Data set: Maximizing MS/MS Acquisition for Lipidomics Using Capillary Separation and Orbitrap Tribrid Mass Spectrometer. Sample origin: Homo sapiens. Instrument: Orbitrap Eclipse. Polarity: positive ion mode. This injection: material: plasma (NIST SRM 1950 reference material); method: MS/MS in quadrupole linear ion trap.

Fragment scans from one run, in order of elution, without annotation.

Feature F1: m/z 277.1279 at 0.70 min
57.0420 / 241, 70.9240 / 46, 81.0220 / 50, 95.0830 / 81, 99.0090 / 110, 99.9720 / 53, 105.0950 / 47, 109.1100 / 70, 128.9971 / 99, 131.0330 / 80, 133.0170 / 218, 136.8470 / 55, 149.0020 / 110, 151.1430 / 45, 157.0110 / 411, 158.9710 / 251, 171.1300 / 90, 175.1330 / 124, 177.0350 / 140, 179.0100 / 61, 183.1550 / 106, 189.0430 / 91, 193.0010 / 53, 201.1531 / 52, 217.0950 / 94, 221.1000 / 210, 235.1470 / 999, 258.9700 / 89

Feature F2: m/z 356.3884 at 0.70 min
56.9131 / 474, 68.9090 / 123, 72.9480 / 416, 74.1071 / 124, 74.9480 / 89, 84.8910 / 69, 87.0550 / 83, 91.0910 / 610, 95.0061 / 76, 97.0720 / 122, 106.9970 / 46, 108.0470 / 118, 111.0461 / 86, 125.0640 / 76, 160.9860 / 210, 165.1650 / 52, 176.0400 / 54, 209.1300 / 63, 217.2650 / 56, 249.2501 / 98, 257.1230 / 45, 269.0030 / 69, 269.8520 / 98, 284.8450 / 354, 285.3080 / 136, 286.0250 / 999, 320.1690 / 82, 339.8370 / 82

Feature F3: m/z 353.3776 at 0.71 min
54.9771 / 98, 56.9740 / 832, 68.9780 / 392, 71.0411 / 607, 85.0090 / 104, 97.0530 / 202, 98.9910 / 999, 100.0371 / 398, 101.0470 / 177, 102.9831 / 166, 104.9560 / 99, 123.0471 / 129, 125.1490 / 125, 142.9860 / 90, 145.1511 / 161, 152.8960 / 121, 163.1521 / 151, 177.2061 / 120, 208.0401 / 91, 217.2040 / 122, 251.0910 / 206, 283.3051 / 184, 293.0751 / 174, 295.1400 / 157, 299.2560 / 94, 307.2050 / 147, 323.1170 / 89, 325.3090 / 85

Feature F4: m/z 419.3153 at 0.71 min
56.9690 / 364, 57.8990 / 131, 70.9390 / 186, 71.9970 / 64, 85.1140 / 115, 85.9430 / 111, 121.0330 / 40, 148.8440 / 175, 150.0190 / 118, 151.0281 / 51, 169.0780 / 55, 171.1360 / 740, 172.1790 / 999, 177.1650 / 54, 180.0510 / 55, 180.8861 / 43, 235.0260 / 43, 258.0840 / 58, 261.2401 / 45, 265.1020 / 76, 321.1100 / 52, 366.7931 / 41, 375.0130 / 108, 379.3410 / 117, 390.6620 / 50, 413.7890 / 62

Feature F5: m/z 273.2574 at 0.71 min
54.9320 / 117, 56.9920 / 326, 66.9411 / 69, 69.0861 / 282, 71.0591 / 240, 95.1330 / 119, 98.9850 / 124, 109.0290 / 141, 116.8510 / 76, 119.1401 / 178, 121.0680 / 190, 139.9861 / 75, 142.9161 / 123, 152.9721 / 126, 154.9921 / 64, 158.9400 / 102, 161.0740 / 132, 163.0441 / 123, 170.9460 / 162, 174.8811 / 196, 187.1230 / 90, 191.1160 / 104, 199.1100 / 168, 203.1540 / 283, 220.1711 / 92, 230.9400 / 107, 231.8201 / 69, 255.1630 / 999

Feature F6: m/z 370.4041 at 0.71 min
71.0560 / 45, 72.9890 / 68, 85.0630 / 51, 90.9360 / 59, 111.0940 / 56, 148.9480 / 999, 150.1180 / 358, 166.9380 / 748, 167.9440 / 509, 226.0211 / 70, 227.1560 / 55, 282.0520 / 175, 297.9870 / 89, 299.0980 / 367, 300.0261 / 946, 301.3551 / 44, 327.0870 / 91, 328.0290 / 151

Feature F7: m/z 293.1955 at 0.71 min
56.9661 / 266, 68.8950 / 125, 89.0601 / 376, 100.9771 / 999, 102.1111 / 689, 106.9810 / 213, 115.0720 / 142, 123.0891 / 354, 124.8500 / 126, 126.0470 / 130, 148.1960 / 160, 148.9550 / 128, 157.0310 / 939, 161.1190 / 634, 163.9820 / 362, 166.8780 / 135, 171.1581 / 454, 179.1760 / 141, 190.2150 / 122, 203.1470 / 408, 216.2090 / 122, 220.8720 / 165, 221.1951 / 376, 234.0770 / 188, 236.1141 / 181, 237.2051 / 155, 238.1960 / 435, 248.0190 / 270

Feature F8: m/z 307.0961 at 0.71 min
56.9870 / 311, 59.0260 / 131, 72.9960 / 217, 90.9120 / 112, 98.9951 / 75, 101.0620 / 999, 108.8931 / 85, 115.0710 / 71, 120.9910 / 270, 122.0970 / 184, 128.9130 / 79, 150.1820 / 67, 152.8451 / 71, 161.1330 / 63, 167.0230 / 87, 168.9830 / 67, 173.1050 / 74, 178.9681 / 68, 212.9731 / 95, 214.0990 / 69, 222.9871 / 75, 238.1670 / 63, 244.1360 / 61, 249.0660 / 72, 256.7700 / 59, 262.1161 / 61, 289.9750 / 126, 291.0141 / 75

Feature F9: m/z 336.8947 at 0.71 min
58.9300 / 368, 80.9820 / 332, 82.8790 / 417, 87.0180 / 999, 111.0680 / 327, 123.1080 / 306, 133.1490 / 572, 135.8911 / 255, 137.9481 / 318, 150.0351 / 277, 173.2080 / 278, 176.9501 / 495, 178.8710 / 691, 202.9600 / 404, 210.7970 / 448, 218.2010 / 350, 218.9770 / 291, 222.0371 / 264, 229.8620 / 283, 232.8550 / 457, 238.2730 / 260, 243.0600 / 260, 246.0311 / 350, 249.2931 / 436, 296.1850 / 409, 299.0120 / 299, 308.7650 / 972, 319.0890 / 582

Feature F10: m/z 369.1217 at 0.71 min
56.9080 / 111, 71.0460 / 260, 71.9991 / 110, 73.0031 / 738, 73.9900 / 272, 90.9751 / 588, 91.9780 / 187, 101.0780 / 336, 101.9820 / 173, 111.0880 / 507, 112.1140 / 195, 128.9960 / 647, 130.0160 / 173, 147.0900 / 307, 148.1320 / 133, 149.0191 / 141, 149.9840 / 119, 151.1020 / 96, 166.9111 / 65, 167.9851 / 63, 231.0421 / 90, 269.8930 / 91, 285.0910 / 411, 286.0070 / 999, 299.9280 / 171, 301.8130 / 141, 302.1190 / 100, 356.0530 / 491

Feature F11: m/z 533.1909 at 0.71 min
72.9440 / 144, 91.0750 / 190, 148.9190 / 373, 166.9640 / 505, 167.9991 / 159, 221.0610 / 502, 222.0581 / 641, 224.9690 / 999, 225.7390 / 329, 226.0820 / 141, 226.7950 / 178, 238.9141 / 552, 239.2600 / 509, 240.0381 / 528, 280.8760 / 118, 281.8880 / 97, 295.1271 / 119, 296.2340 / 238, 299.0900 / 381, 299.9411 / 286, 360.1100 / 117, 369.9710 / 100, 380.0660 / 109, 393.3930 / 123, 401.0050 / 93, 446.2340 / 113, 449.4090 / 168, 490.2780 / 123

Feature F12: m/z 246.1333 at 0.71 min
54.9600 / 107, 68.9900 / 618, 73.0340 / 97, 83.0461 / 173, 86.1160 / 71, 95.0880 / 63, 96.9631 / 117, 100.0570 / 86, 111.0140 / 134, 111.9560 / 55, 114.0571 / 105, 115.0561 / 999, 118.8690 / 55, 123.0260 / 72, 127.1110 / 49, 131.8941 / 64, 133.9721 / 132, 141.0010 / 52, 145.9261 / 69, 157.9561 / 48, 159.9180 / 133, 161.9590 / 402, 163.1720 / 102, 203.8340 / 52, 211.1600 / 51, 217.9881 / 301, 228.2560 / 70, 229.0990 / 63

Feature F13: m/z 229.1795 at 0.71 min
56.9791 / 88, 69.0240 / 362, 71.0200 / 46, 73.0071 / 62, 81.0290 / 48, 82.9990 / 83, 88.1080 / 114, 92.9610 / 46, 95.0710 / 98, 96.9970 / 50, 100.0900 / 999, 105.0150 / 59, 107.9100 / 503, 109.0871 / 41, 111.0560 / 45, 114.0950 / 190, 115.0181 / 149, 145.1231 / 78, 151.0510 / 97, 159.1001 / 47

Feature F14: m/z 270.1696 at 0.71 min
42.9110 / 55, 45.9300 / 64, 54.9250 / 423, 55.9951 / 136, 56.9180 / 278, 57.9270 / 41, 59.0370 / 56, 71.0181 / 196, 81.0380 / 75, 83.1131 / 69, 84.9831 / 50, 86.9270 / 41, 88.0870 / 127, 95.1060 / 96, 96.0881 / 48, 99.0950 / 999, 100.0460 / 559, 110.1211 / 69, 110.9821 / 47, 124.0810 / 40, 136.0241 / 52, 142.0370 / 59, 147.1680 / 68, 151.0941 / 80, 157.1701 / 40, 158.0430 / 371, 228.1190 / 53, 252.9810 / 65

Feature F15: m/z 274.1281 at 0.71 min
44.9120 / 184, 56.9310 / 549, 70.9331 / 333, 81.0180 / 273, 82.9221 / 310, 89.0370 / 170, 95.1210 / 363, 107.0210 / 349, 109.0270 / 373, 111.0601 / 229, 116.9560 / 194, 121.1210 / 322, 123.1350 / 404, 137.0401 / 242, 141.0670 / 178, 145.0480 / 214, 148.9761 / 463, 161.0120 / 429, 172.9780 / 212, 177.1520 / 234, 180.9101 / 178, 201.0060 / 172, 202.9071 / 184, 214.9001 / 228, 216.8160 / 192, 219.1161 / 314, 233.1390 / 269, 257.1140 / 999

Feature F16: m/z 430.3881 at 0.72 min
70.9951 / 189, 73.0930 / 166, 87.9351 / 109, 90.8710 / 361, 99.0421 / 243, 139.1100 / 130, 149.1800 / 121, 149.8721 / 132, 154.9431 / 134, 166.9650 / 215, 168.9860 / 108, 186.0110 / 199, 204.1380 / 467, 205.1830 / 547, 206.0780 / 100, 216.1501 / 114, 225.1420 / 237, 269.2910 / 143, 325.8830 / 191, 341.9301 / 178, 358.6700 / 119, 359.0850 / 344, 359.8200 / 999, 360.2180 / 859, 371.0840 / 115, 385.1131 / 134, 395.1021 / 188, 402.0100 / 179

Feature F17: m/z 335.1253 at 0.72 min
54.9950 / 163, 56.9320 / 422, 84.9220 / 226, 86.1120 / 173, 89.0410 / 302, 92.9230 / 240, 101.0751 / 542, 121.9260 / 179, 123.0340 / 279, 141.1490 / 177, 148.9961 / 319, 150.0340 / 999, 173.1671 / 293, 182.9900 / 149, 187.1651 / 172, 195.2241 / 211, 196.0730 / 185, 197.8640 / 264, 202.9680 / 170, 244.1461 / 213, 247.9800 / 196, 261.3100 / 212, 261.8170 / 325, 276.0540 / 434, 277.9880 / 286, 293.9720 / 298, 308.7470 / 198, 312.7590 / 333

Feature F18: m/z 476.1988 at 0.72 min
148.9461 / 239, 149.9870 / 185, 151.0040 / 267, 167.1090 / 244, 167.9620 / 166, 221.2490 / 263, 222.1011 / 449, 223.1340 / 476, 225.0551 / 423, 226.0510 / 465, 227.0541 / 378, 228.0371 / 335, 240.2450 / 305, 241.0980 / 368, 296.1750 / 249, 297.1730 / 240, 297.9760 / 586, 300.0581 / 247, 300.8671 / 345, 301.3451 / 300, 302.1011 / 298, 316.0840 / 164, 355.9521 / 190, 358.0110 / 258, 371.1891 / 286, 372.0891 / 999, 426.0981 / 184, 450.1220 / 280

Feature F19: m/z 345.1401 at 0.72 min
56.9280 / 82, 72.9050 / 63, 75.0090 / 41, 85.0060 / 53, 98.9530 / 86, 135.0801 / 56, 173.1521 / 42, 175.1190 / 54, 177.1670 / 54, 204.0491 / 263, 221.9890 / 999, 231.1730 / 46, 245.0700 / 85, 255.0400 / 44, 263.0940 / 57, 292.2081 / 40, 299.2340 / 50, 327.1541 / 125, 328.1190 / 49

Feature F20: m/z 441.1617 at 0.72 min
99.0010 / 999, 99.9680 / 382, 152.9841 / 65, 242.0331 / 88, 273.7010 / 55, 301.2570 / 182, 352.2350 / 56, 353.0340 / 420, 413.8410 / 61

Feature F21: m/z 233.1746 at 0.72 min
56.9210 / 366, 58.9350 / 324, 68.9040 / 175, 81.0230 / 178, 83.0580 / 149, 94.9301 / 116, 97.0621 / 130, 99.0600 / 87, 100.1380 / 175, 105.0611 / 109, 109.1230 / 137, 119.0031 / 123, 121.1260 / 101, 129.1280 / 76, 130.9211 / 138, 133.0530 / 105, 135.0590 / 108, 145.0310 / 99, 148.9730 / 97, 155.0361 / 80, 158.9750 / 120, 161.0951 / 74, 163.1151 / 290, 166.9160 / 95, 187.0311 / 335, 205.0460 / 94, 215.1800 / 112, 233.1720 / 999

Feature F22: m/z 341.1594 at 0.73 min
56.9291 / 214, 70.9750 / 219, 72.9601 / 700, 74.0120 / 207, 75.0981 / 42, 83.1051 / 60, 85.0831 / 86, 86.0201 / 41, 91.0711 / 906, 92.0940 / 274, 99.0781 / 999, 99.9910 / 509, 133.0570 / 76, 134.9250 / 75, 141.9610 / 45, 193.0460 / 71, 254.0031 / 66, 269.0410 / 41, 270.1860 / 72, 281.0120 / 49, 282.0630 / 46, 285.0830 / 58, 324.1971 / 62, 325.6850 / 85, 325.9970 / 236

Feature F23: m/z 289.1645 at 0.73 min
64.8860 / 78, 68.9710 / 160, 71.0550 / 125, 81.0490 / 113, 85.0400 / 72, 91.0080 / 83, 95.1180 / 122, 99.0380 / 999, 108.9811 / 74, 115.0940 / 70, 121.1140 / 102, 125.1070 / 64, 133.1690 / 81, 137.1060 / 155, 163.0101 / 129, 171.0131 / 69, 173.1910 / 85, 187.0031 / 155, 189.0870 / 83, 207.1871 / 77, 212.9590 / 62, 221.0281 / 73, 225.1991 / 84, 226.9570 / 100, 228.1641 / 64, 229.1010 / 125, 252.8820 / 80, 271.1700 / 325

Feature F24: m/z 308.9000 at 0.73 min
56.9430 / 127, 58.9650 / 999, 95.0071 / 54, 117.0440 / 86, 123.0600 / 125, 136.9980 / 43, 161.0001 / 57, 174.8790 / 49, 215.1870 / 41, 291.1210 / 65, 292.1960 / 42

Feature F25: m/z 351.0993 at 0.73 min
56.9100 / 46, 58.9410 / 81, 64.9050 / 131, 84.9831 / 108, 94.9900 / 64, 99.0650 / 90, 101.0211 / 999, 121.0531 / 92, 130.0141 / 55, 141.1800 / 93, 148.1200 / 77, 165.0580 / 115, 183.1911 / 117, 201.0921 / 84, 202.1021 / 76, 209.0420 / 60, 210.0590 / 84, 211.0911 / 46, 218.1391 / 120, 226.8380 / 81, 227.9890 / 888, 230.8471 / 82, 237.0340 / 68, 245.8880 / 96, 250.9700 / 73, 292.7740 / 48, 309.0180 / 71, 333.2130 / 118

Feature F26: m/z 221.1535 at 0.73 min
72.9540 / 179, 74.9700 / 60, 90.9680 / 132, 93.0960 / 99, 95.1320 / 41, 148.8930 / 999, 177.0280 / 68

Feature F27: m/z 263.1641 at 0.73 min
56.9350 / 234, 66.9850 / 300, 69.0580 / 685, 81.0660 / 586, 91.0921 / 232, 95.0731 / 647, 99.9960 / 311, 105.0060 / 289, 107.1220 / 490, 109.0101 / 453, 121.1391 / 545, 123.0381 / 935, 134.0481 / 221, 135.0320 / 250, 146.9901 / 393, 149.0611 / 731, 160.9500 / 250, 162.9481 / 458, 165.0640 / 415, 171.9170 / 336, 175.1521 / 754, 177.1400 / 455, 189.0770 / 556, 203.0081 / 226, 206.8900 / 304, 217.1991 / 305, 227.2321 / 234, 245.2460 / 999

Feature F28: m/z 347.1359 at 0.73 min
56.9741 / 517, 81.0481 / 325, 84.9950 / 190, 90.9670 / 323, 98.9630 / 276, 100.0841 / 274, 121.1630 / 216, 130.1080 / 262, 135.0721 / 240, 159.1420 / 199, 177.1510 / 234, 185.1220 / 156, 191.2081 / 302, 203.9530 / 405, 213.2390 / 167, 223.1551 / 165, 224.0110 / 999, 228.9950 / 222, 239.0610 / 217, 241.2110 / 344, 244.8850 / 153, 258.0481 / 149, 277.1160 / 215, 286.9810 / 471, 296.8730 / 149, 311.1250 / 144, 317.7490 / 147, 329.1941 / 388

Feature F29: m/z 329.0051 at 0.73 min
90.9260 / 999, 98.9810 / 564, 106.9631 / 76, 113.0440 / 44, 141.1080 / 55, 149.0541 / 435, 151.1270 / 46, 164.9470 / 45, 174.9361 / 138, 176.9521 / 72, 180.7900 / 64, 200.8041 / 52, 217.0220 / 50, 221.9250 / 47, 223.1120 / 55, 224.8410 / 81, 226.9821 / 49, 229.1580 / 50, 231.1690 / 78, 240.1571 / 55, 241.2020 / 50, 256.0330 / 44, 259.0600 / 48, 260.3260 / 51, 277.2270 / 100, 302.0120 / 48

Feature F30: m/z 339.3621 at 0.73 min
55.0380 / 333, 56.9390 / 999, 69.0960 / 168, 71.0000 / 715, 83.0071 / 518, 84.8721 / 538, 95.0290 / 367, 97.0140 / 292, 121.0570 / 184, 123.1130 / 155, 163.0651 / 253, 173.0140 / 142, 184.8050 / 152, 193.2380 / 286, 195.1780 / 220, 198.9760 / 145, 201.0030 / 159, 203.0100 / 182, 213.1581 / 276, 215.0011 / 332, 227.0160 / 170, 237.1780 / 271, 243.2470 / 411, 278.8870 / 213, 283.1850 / 216, 285.3220 / 173, 321.0330 / 261, 322.1530 / 186

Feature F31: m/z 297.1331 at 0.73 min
55.0030 / 369, 56.9220 / 355, 58.0661 / 113, 72.9860 / 162, 80.9911 / 162, 84.0730 / 143, 86.9540 / 130, 87.9240 / 140, 91.0710 / 303, 92.0670 / 148, 92.9710 / 105, 95.0530 / 99, 99.0021 / 624, 110.9261 / 133, 132.9850 / 112, 181.9390 / 195, 196.0501 / 112, 224.9561 / 158, 226.1400 / 689, 226.9780 / 999, 227.8561 / 324, 228.1950 / 385, 229.8460 / 460, 245.2180 / 118, 256.1820 / 95, 266.1261 / 103, 282.0700 / 140, 283.9731 / 151

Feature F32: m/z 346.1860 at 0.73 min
68.9270 / 150, 71.0160 / 102, 71.9210 / 134, 87.0770 / 269, 99.0820 / 999, 108.0711 / 380, 111.1290 / 136, 112.8930 / 212, 134.8611 / 142, 176.8950 / 77, 181.0451 / 85, 185.1060 / 80, 199.1800 / 88, 205.1860 / 86, 213.1060 / 75, 222.2680 / 88, 223.0431 / 271, 236.0261 / 79, 241.1760 / 85, 247.0240 / 196, 257.1040 / 232, 272.1451 / 139, 282.2631 / 129, 286.1910 / 156, 300.2231 / 219, 317.8120 / 79, 328.3820 / 159, 331.2360 / 116

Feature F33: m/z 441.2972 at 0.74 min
99.0881 / 999, 352.0591 / 442

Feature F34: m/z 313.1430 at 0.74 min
54.9621 / 512, 55.9141 / 188, 56.9110 / 334, 69.0161 / 172, 71.0360 / 350, 81.0701 / 410, 82.0691 / 290, 91.0980 / 883, 91.9930 / 478, 92.9991 / 195, 95.0760 / 76, 99.0130 / 141, 105.0480 / 87, 111.1141 / 106, 121.0920 / 653, 139.1500 / 999, 149.0060 / 593, 150.0520 / 303, 151.0311 / 260, 159.0801 / 96, 185.1021 / 240, 186.9361 / 104, 202.7710 / 97, 203.1140 / 599, 225.0470 / 249, 226.0831 / 843, 226.9880 / 93, 297.3110 / 108

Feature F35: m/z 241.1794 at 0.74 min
54.9660 / 385, 56.9740 / 452, 68.9620 / 325, 71.0000 / 100, 81.0441 / 172, 83.0190 / 452, 85.0860 / 213, 91.0221 / 175, 93.0120 / 176, 95.0841 / 376, 97.1290 / 303, 104.9790 / 341, 109.0350 / 174, 113.0801 / 102, 113.9720 / 277, 121.1180 / 205, 123.1390 / 155, 125.0780 / 157, 135.1320 / 134, 139.0250 / 215, 149.0930 / 167, 157.0290 / 207, 158.9710 / 125, 185.1871 / 190, 197.0270 / 241, 213.1210 / 291, 223.1170 / 172, 241.1820 / 999

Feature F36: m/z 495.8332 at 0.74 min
64.9490 / 364, 104.9960 / 152, 132.8700 / 222, 162.9661 / 166, 182.8931 / 147, 252.0580 / 216, 256.0600 / 155, 311.0460 / 150, 327.9350 / 151, 333.0720 / 152, 353.2170 / 258, 360.9900 / 208, 361.9110 / 163, 368.2450 / 143, 384.8921 / 165, 396.7210 / 296, 400.8330 / 224, 409.9710 / 242, 434.3930 / 154, 435.1210 / 362, 440.6920 / 216, 445.4090 / 166, 446.8260 / 185, 457.6770 / 164, 461.0130 / 318, 478.5831 / 999, 479.1051 / 227, 486.9300 / 202

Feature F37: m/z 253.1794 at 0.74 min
56.9800 / 453, 80.9801 / 281, 85.9851 / 265, 86.9691 / 254, 88.0151 / 166, 93.0410 / 237, 95.0360 / 580, 98.9711 / 192, 105.0470 / 402, 107.0770 / 190, 108.1280 / 169, 108.9911 / 424, 120.9880 / 391, 133.1470 / 183, 140.9930 / 175, 142.0070 / 686, 144.9880 / 200, 159.1280 / 194, 161.1480 / 592, 172.0750 / 300, 195.2040 / 244, 195.9480 / 197, 198.1550 / 999, 201.0691 / 162, 208.2420 / 269, 226.2290 / 279, 229.8710 / 247, 236.2720 / 375

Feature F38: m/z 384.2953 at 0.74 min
56.9470 / 303, 58.9160 / 999, 70.9790 / 121, 81.0000 / 77, 82.9840 / 108, 84.9371 / 263, 88.0980 / 180, 116.8380 / 119, 117.1590 / 89, 142.0041 / 86, 144.8301 / 94, 158.1260 / 84, 169.0531 / 171, 175.1211 / 341, 193.2411 / 279, 205.2030 / 83, 232.1290 / 85, 233.2110 / 142, 243.0710 / 137, 254.8660 / 77, 262.9900 / 97, 279.0720 / 114, 289.1680 / 94, 308.0090 / 100, 324.0770 / 84, 326.0670 / 101, 365.9250 / 115, 384.2900 / 905

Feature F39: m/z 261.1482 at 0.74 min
54.9021 / 328, 56.9891 / 466, 69.0480 / 425, 81.0410 / 284, 83.0330 / 317, 92.9761 / 308, 107.1020 / 477, 109.0250 / 790, 111.1070 / 468, 113.0200 / 262, 119.0561 / 310, 121.1070 / 483, 144.9970 / 304, 146.9800 / 331, 149.0990 / 999, 155.0501 / 389, 159.1090 / 725, 159.9350 / 878, 172.0341 / 268, 175.0661 / 300, 183.1061 / 339, 187.1210 / 318, 201.1570 / 371, 215.0741 / 365, 216.0580 / 593, 218.9571 / 557, 231.9710 / 298, 243.0510 / 410

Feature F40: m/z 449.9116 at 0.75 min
76.9200 / 121, 90.9260 / 127, 98.9360 / 999, 102.0580 / 111, 117.0210 / 84, 129.0341 / 91, 132.9080 / 94, 134.9841 / 264, 184.8520 / 124, 208.9290 / 299, 210.8740 / 472, 211.2000 / 196, 285.0840 / 152, 286.0881 / 107, 291.1300 / 94, 314.1201 / 148, 320.9460 / 554, 323.2790 / 126, 338.2110 / 112, 345.0070 / 90, 355.0280 / 302, 363.3830 / 150, 363.9020 / 190, 379.2040 / 101, 414.9930 / 94, 415.3510 / 94, 430.1740 / 113, 433.0760 / 89

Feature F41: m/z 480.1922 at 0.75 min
150.0720 / 249, 168.9461 / 555, 223.0970 / 445, 224.8871 / 238, 225.2310 / 207, 225.8790 / 258, 227.1641 / 360, 239.2461 / 302, 240.8911 / 326, 241.2330 / 228, 241.8850 / 371, 242.9871 / 355, 268.2600 / 430, 284.8630 / 305, 290.2100 / 211, 296.9570 / 247, 297.3070 / 493, 298.9820 / 999, 300.9520 / 605, 301.8540 / 266, 302.8630 / 249, 351.1700 / 269, 357.2470 / 420, 359.1780 / 410, 371.1060 / 364, 372.7720 / 253, 373.1540 / 865, 423.9020 / 213

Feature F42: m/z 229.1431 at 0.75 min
55.0010 / 142, 68.9550 / 222, 70.0350 / 125, 87.9340 / 135, 88.8740 / 132, 95.0681 / 107, 97.0870 / 219, 100.0720 / 999, 101.0390 / 749, 107.9610 / 360, 108.9570 / 464, 113.9990 / 94, 120.0740 / 142, 121.0961 / 100, 125.0241 / 102, 142.1550 / 111, 148.0830 / 363, 150.8980 / 177, 155.9790 / 134, 167.1940 / 100, 173.9800 / 110, 184.0540 / 220, 188.1231 / 143, 193.9000 / 145, 195.1051 / 225, 202.0561 / 237, 212.1811 / 392, 213.1921 / 173

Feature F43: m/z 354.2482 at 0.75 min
56.9670 / 343, 58.9450 / 479, 68.9940 / 109, 72.0201 / 67, 72.9960 / 63, 86.1201 / 129, 87.0400 / 999, 88.0740 / 107, 95.0751 / 85, 99.9570 / 180, 101.0380 / 259, 103.0770 / 436, 112.1260 / 66, 135.1430 / 57, 141.9920 / 102, 159.0920 / 100, 177.0170 / 116, 207.8491 / 133, 211.8511 / 59, 212.9740 / 65, 214.0181 / 74, 230.0981 / 59, 264.9790 / 77, 266.0050 / 69, 283.9311 / 118, 296.1400 / 88, 336.2670 / 138, 337.0100 / 89

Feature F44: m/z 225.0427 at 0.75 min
54.9501 / 999, 72.9871 / 216, 209.0721 / 52

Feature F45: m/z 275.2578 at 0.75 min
55.0100 / 185, 57.0060 / 306, 69.0050 / 349, 70.9821 / 379, 95.0290 / 511, 97.0790 / 263, 104.9900 / 196, 108.9950 / 328, 121.0060 / 248, 122.9521 / 245, 133.0821 / 273, 135.1200 / 264, 146.9410 / 346, 158.8471 / 180, 161.0620 / 294, 163.2001 / 232, 175.0091 / 292, 177.1220 / 329, 187.1160 / 343, 197.0860 / 167, 199.0800 / 155, 201.0831 / 242, 203.1741 / 188, 207.2241 / 212, 215.2600 / 207, 219.0900 / 372, 238.9871 / 192, 257.1760 / 999

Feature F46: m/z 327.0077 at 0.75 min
57.0400 / 56, 73.0360 / 98, 85.1151 / 51, 90.9330 / 126, 98.8911 / 274, 153.0071 / 62, 176.0561 / 44, 221.0690 / 725, 225.0620 / 224, 230.1411 / 53, 233.8530 / 57, 239.0230 / 999, 311.3400 / 41

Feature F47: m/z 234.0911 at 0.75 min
54.9711 / 200, 56.9830 / 70, 58.9310 / 40, 71.0301 / 92, 82.9650 / 175, 89.0770 / 108, 99.0650 / 116, 101.0300 / 204, 111.0681 / 638, 129.0390 / 129, 147.0451 / 127, 155.0361 / 909, 173.0390 / 982, 198.9371 / 80, 205.9931 / 42, 216.0420 / 64, 217.0320 / 999

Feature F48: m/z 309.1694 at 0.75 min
56.9310 / 137, 58.9631 / 999, 117.0750 / 63, 122.9850 / 105

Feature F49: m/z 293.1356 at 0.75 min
56.9530 / 186, 59.0560 / 120, 80.9890 / 59, 95.0341 / 41, 101.1021 / 999, 109.0580 / 58, 123.0480 / 110, 135.0830 / 44, 149.0191 / 125, 152.9311 / 48, 193.1170 / 42, 209.1910 / 77, 237.0601 / 57, 257.2090 / 60, 275.0900 / 165

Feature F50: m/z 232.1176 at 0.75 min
55.0721 / 230, 56.9100 / 113, 70.0930 / 139, 85.9371 / 133, 97.0420 / 158, 99.0971 / 385, 100.1370 / 360, 105.0861 / 535, 107.1000 / 192, 109.0500 / 208, 121.9120 / 129, 129.1251 / 209, 132.9371 / 154, 136.9400 / 215, 145.0480 / 118, 148.0870 / 153, 150.0190 / 151, 157.0820 / 181, 158.9781 / 146, 176.0681 / 227, 177.1200 / 139, 185.9860 / 176, 190.1981 / 199, 193.9720 / 114, 195.8421 / 196, 204.0260 / 999, 215.2481 / 191, 229.9350 / 190

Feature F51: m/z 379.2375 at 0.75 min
48.9400 / 107, 70.9440 / 322, 80.9401 / 199, 87.0780 / 122, 95.0891 / 227, 120.9611 / 181, 148.8590 / 133, 150.9790 / 355, 156.8280 / 257, 176.2000 / 113, 179.1361 / 280, 191.0040 / 112, 193.9571 / 120, 222.8830 / 131, 226.9910 / 218, 230.9731 / 141, 231.8150 / 266, 232.1240 / 426, 238.1031 / 189, 250.1000 / 999, 263.0460 / 132, 277.1240 / 142, 303.1420 / 253, 304.1951 / 125, 316.7040 / 134, 319.1010 / 298, 343.4231 / 128, 358.6750 / 120
